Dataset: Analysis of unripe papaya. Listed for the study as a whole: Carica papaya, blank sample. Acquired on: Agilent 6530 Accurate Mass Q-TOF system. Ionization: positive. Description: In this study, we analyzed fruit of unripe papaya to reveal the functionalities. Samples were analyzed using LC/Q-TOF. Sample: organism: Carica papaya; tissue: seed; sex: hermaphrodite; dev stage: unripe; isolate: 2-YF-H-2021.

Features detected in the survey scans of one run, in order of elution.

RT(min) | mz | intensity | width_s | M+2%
2.51 | 210.092 | 2.7e3 | 1 | -
2.51 | 189.037 | 2.6e3 | 10 | -
2.51 | 214.000 | 1.5e3 | 10 | -
2.51 | 215.039 | 2.0e3 | 16 | -
2.51 | 204.997 | 1.6e3 | 13 | -
2.51 | 82.014 | 1.4e3 | 17 | -
2.52 | 224.075 | 3.0e3 | 5 | -
2.52 | 216.120 | 1.3e3 | 3 | -
2.52 | 313.112 | 1.3e3 | 6 | -
2.52 | 157.002 | 1.4e3 | 4 | -
2.53 | 143.036 | 1.4e3 | 7 | -
2.53 | 139.056 | 1.2e3 | 10 | -
2.54 | 314.095 | 1.5e3 | 6 | -
2.54 | 203.047 | 2.2e3 | 8 | -
2.54 | 151.041 | 2.2e3 | 5 | -
2.54 | 153.029 | 1.2e3 | 1 | -
2.55 | 127.032 | 3.1e3 | 6 | -
2.55 | 218.135 | 2.0e3 | 9 | -
2.55 | 233.945 | 1.2e3 | 1 | -
2.55 | 126.967 | 1.3e3 | 5 | -
2.55 | 310.121 | 1.2e3 | 2 | -
2.57 | 204.003 | 1.3e3 | 4 | -
2.57 | 254.969 | 2.3e3 | 2 | -
2.59 | 242.135 | 3.2e3 | 9 | -
2.60 | 157.999 | 1.7e3 | 5 | -
2.60 | 128.951 | 1.5e3 | 6 | -
2.61 | 307.083 | 2.3e3 | 7 | -
2.61 | 122.963 | 1.8e3 | 9 | -
2.62 | 128.029 | 1.4e3 | 8 | -
2.62 | 168.051 | 2.0e3 | 8 | -
2.62 | 142.998 | 1.4e3 | 6 | -
2.62 | 314.092 | 1.2e3 | 1 | -
2.63 | 254.967 | 1.3e3 | 5 | -
2.64 | 130.965 | 1.6e3 | 8 | -
2.65 | 257.129 | 2.8e3 | 9 | -
2.66 | 155.079 | 1.3e3 | 7 | -
2.66 | 166.071 | 1.3e3 | 4 | -
2.67 | 182.979 | 1.7e3 | 6 | -
2.67 | 96.960 | 1.5e3 | 24 | -
2.67 | 275.094 | 3.6e3 | 8 | -
